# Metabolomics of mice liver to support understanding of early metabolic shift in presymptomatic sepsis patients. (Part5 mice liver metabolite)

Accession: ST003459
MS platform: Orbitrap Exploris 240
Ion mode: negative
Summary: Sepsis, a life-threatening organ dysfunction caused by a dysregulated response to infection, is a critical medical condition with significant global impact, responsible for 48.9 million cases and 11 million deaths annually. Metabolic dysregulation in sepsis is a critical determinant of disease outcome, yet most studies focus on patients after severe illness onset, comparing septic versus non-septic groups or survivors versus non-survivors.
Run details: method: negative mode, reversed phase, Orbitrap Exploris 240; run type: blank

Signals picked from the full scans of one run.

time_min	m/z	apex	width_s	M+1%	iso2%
9.27	476.088	4.7e4	3	-	-
9.27	493.080	3.6e4	3	-	-
9.27	330.899	3.6e4	12	-	-
9.27	654.805	3.4e4	11	-	-
9.27	147.939	3.3e4	8	-	-
9.27	117.000	3.2e4	23	-	-
9.27	417.849	3.2e4	9	-	-
9.27	483.793	3.0e4	7	-	-
9.27	189.940	2.9e4	3	-	-
9.27	388.889	2.3e4	11	-	-
9.30	309.857	4.1e4	40	-	-
9.30	602.764	3.3e4	14	-	-
9.30	152.978	3.0e4	7	-	-
9.31	530.792	4.6e4	8	-	-
9.31	327.906	3.5e4	5	-	-
9.31	335.881	3.0e4	4	-	-
9.32	250.145	9.8e4	3	-	-
9.32	507.876	3.9e4	30	-	-
9.32	582.881	3.5e4	10	-	-
9.32	154.974	2.9e4	10	-	-
9.32	288.936	2.8e4	10	-	-
9.32	320.834	2.7e4	3	-	-
9.32	84.991	2.6e4	15	-	-
9.32	557.870	2.4e4	5	-	-
9.32	557.815	2.3e4	5	-	-
9.33	371.291	6.5e4	4	-	-
9.33	126.905	3.3e4	7	-	-
9.33	290.890	3.2e4	7	-	-
9.33	306.908	3.2e4	14	-	-
9.33	348.839	2.8e4	9	-	-
9.33	494.816	2.4e4	7	-	-
9.34	204.018	4.8e4	44	-	-
9.34	690.749	3.3e4	12	-	-
9.34	136.906	3.1e4	20	-	-
9.34	493.820	3.1e4	7	-	-
9.35	127.942	4.3e4	35	-	-
9.35	204.974	4.0e4	5	-	-
9.35	468.815	3.4e4	7	-	-
9.35	130.984	3.1e4	12	-	-
9.35	408.843	2.7e4	5	-	-
9.35	102.957	2.5e4	4	-	-
9.36	519.779	3.6e4	12	-	-
9.36	159.009	2.6e4	3	-	-
9.37	102.934	7.8e4	8	-	-
9.37	238.858	4.7e4	57	-	-
9.37	263.866	3.5e4	26	-	-
9.37	162.934	3.1e4	10	-	-
9.38	619.767	4.7e4	182	-	-
9.38	204.897	4.1e4	32	-	-
9.38	464.803	3.8e4	24	-	-
9.38	342.825	3.3e4	6	-	-
9.38	260.902	3.1e4	5	-	-
9.38	123.911	2.9e4	6	-	-
9.38	148.939	2.4e4	7	-	-
9.39	324.908	3.2e4	17	-	-
9.39	174.952	2.8e4	7	-	-
9.40	492.195	5.9e4	12	-	-
9.40	146.884	3.0e4	7	-	-
9.40	187.098	2.9e4	12	-	-
9.40	86.947	2.8e4	8	-	-
9.40	766.695	2.6e4	7	-	-
9.40	550.799	2.5e4	7	-	-
9.40	369.877	2.3e4	6	-	-
9.42	361.166	6.9e4	5	-	-
9.42	484.163	5.9e4	8	-	-
9.42	210.867	5.3e4	80	-	-
9.42	429.154	3.8e4	3	-	-
9.42	403.849	2.9e4	6	-	-
9.42	306.859	2.9e4	10	-	-
9.42	244.884	2.9e4	8	-	-
9.42	319.890	2.3e4	5	-	-
9.43	378.156	6.6e4	3	-	-
9.43	482.166	6.5e4	10	-	-
9.43	524.775	4.7e4	37	-	-
9.43	224.909	4.3e4	44	-	-
9.43	673.742	3.5e4	20	-	-
9.43	426.103	3.5e4	5	-	-
9.43	261.900	3.4e4	10	-	-
9.44	607.090	9.0e4	5	-	-
9.44	675.078	6.8e4	6	-	-
9.44	219.845	5.9e4	23	-	-
9.44	529.147	5.7e4	5	-	-
9.44	407.879	4.0e4	25	-	-
9.44	218.952	3.5e4	11	-	-
9.44	186.853	2.9e4	8	-	-
9.44	161.885	2.5e4	5	-	-
9.45	305.870	5.4e4	14	-	-
9.45	223.951	4.5e4	32	-	-
9.45	251.938	4.3e4	28	-	-
9.45	455.142	3.8e4	3	-	-
9.45	176.949	3.3e4	5	-	-
9.45	451.808	3.2e4	11	-	-
9.45	463.890	2.8e4	7	-	-
9.46	250.884	5.4e4	50	-	-
9.46	793.690	4.1e4	10	-	-
9.46	327.906	3.7e4	9	-	-
9.46	274.960	3.5e4	9	-	-
9.46	502.134	2.7e4	5	-	-
9.47	209.919	5.8e4	4	-	-
9.47	155.897	4.9e4	45	-	-
9.47	556.720	4.0e4	58	-	-
9.47	147.942	3.1e4	20	-	-
9.47	138.899	2.8e4	6	-	-
9.47	180.919	2.6e4	14	-	-
9.47	344.864	2.6e4	9	-	-
9.48	348.839	3.5e4	7	-	-
9.48	414.851	2.8e4	15	-	-
9.48	227.887	2.6e4	18	-	-
9.49	178.960	4.2e4	6	-	-
9.50	324.835	5.4e4	69	-	-
9.50	297.925	4.0e4	141	-	-
9.50	130.984	3.9e4	19	-	-
9.50	292.883	3.2e4	10	-	-
9.50	538.802	2.8e4	7	-	-
9.50	162.933	2.5e4	4	-	-
9.50	417.850	2.5e4	9	-	-
9.51	756.740	3.6e4	12	-	-
9.51	173.876	3.4e4	17	-	-
9.51	202.929	3.4e4	8	-	-
9.51	464.163	2.8e4	9	-	-
9.53	657.749	4.8e4	47	-	-
9.53	672.780	3.8e4	34	-	-
9.53	488.779	3.4e4	5	-	-
9.53	178.904	3.4e4	14	-	-
9.53	184.890	3.3e4	15	-	-
9.53	624.707	3.1e4	5	-	-
9.53	319.890	2.8e4	5	-	-
9.53	240.855	2.8e4	5	-	-
9.53	146.943	2.7e4	12	-	-
9.54	102.933	7.9e4	6	-	-
9.54	541.824	3.7e4	18	-	-
9.54	394.817	3.1e4	13	-	-
9.55	539.825	3.2e4	11	-	-
9.55	314.848	3.0e4	6	-	-
9.55	114.949	2.9e4	5	-	-
9.55	195.904	2.4e4	6	-	-
9.56	666.060	5.3e4	14	-	-
9.56	669.750	3.7e4	54	-	-
9.56	236.879	2.9e4	8	-	-
9.56	192.890	2.7e4	6	-	-
9.56	343.893	2.5e4	4	-	-
9.57	489.825	4.3e4	23	-	-
9.57	119.033	3.9e4	12	-	-
9.57	166.994	3.5e4	7	-	-
9.57	147.935	3.5e4	9	-	-
9.57	530.792	3.4e4	7	-	-
9.58	661.385	9.1e4	4	-	-
9.58	87.925	4.5e4	45	-	-
9.58	147.939	4.4e4	8	-	-
9.58	176.949	3.8e4	23	-	-
9.58	309.174	3.3e4	13	-	-
9.58	288.936	3.3e4	12	-	-
9.58	131.944	3.1e4	9	-	-
9.58	336.846	2.8e4	10	-	-
9.58	433.872	2.7e4	4	-	-
9.58	285.909	2.4e4	5	-	-
9.59	466.795	3.5e4	15	-	-
9.59	221.842	3.4e4	45	-	-
9.59	102.957	3.0e4	7	-	-
9.59	488.808	2.4e4	9	-	-
9.60	102.934	7.4e4	5	-	-
9.60	271.874	5.0e4	43	-	-
9.60	285.853	4.9e4	74	-	-
9.60	346.864	4.7e4	61	-	-
9.60	171.947	4.6e4	24	-	-
9.60	158.939	4.2e4	83	-	-
9.60	202.929	4.1e4	3	-	-
9.60	673.742	4.1e4	31	-	-
9.60	132.923	3.8e4	20	-	-
9.60	390.872	3.8e4	13	-	-
9.60	507.876	3.7e4	27	-	-
9.60	330.899	3.6e4	5	-	-
9.60	186.114	3.6e4	14	-	-
9.60	86.947	3.5e4	4	-	-
9.60	199.851	3.4e4	13	-	-
9.60	557.813	3.4e4	12	-	-
9.60	305.870	3.3e4	11	-	-
9.60	611.717	3.3e4	9	-	-
9.60	526.810	3.2e4	6	-	-
9.60	141.868	2.6e4	5	-	-
9.60	138.899	2.4e4	7	-	-
9.61	214.926	3.5e4	19	-	-
9.61	384.874	3.3e4	7	-	-
9.61	388.890	3.1e4	9	-	-
9.61	602.766	2.7e4	12	-	-
9.62	705.410	6.6e4	3	-	-
9.62	517.780	5.1e4	20	-	-
9.62	187.889	3.4e4	38	-	-
9.62	557.870	3.3e4	6	-	-
9.62	594.838	3.0e4	5	-	-
9.62	335.881	2.9e4	9	-	-
9.62	579.812	2.6e4	9	-	-
9.62	766.697	2.3e4	5	-	-
9.62	134.988	2.2e4	4	-	-
9.63	212.921	5.3e4	28	-	-
9.63	289.895	4.8e4	30	-	-
9.63	274.960	3.9e4	6	-	-
9.63	679.704	3.6e4	5	-	-
9.63	218.952	3.4e4	13	-	-
9.63	162.934	3.3e4	5	-	-
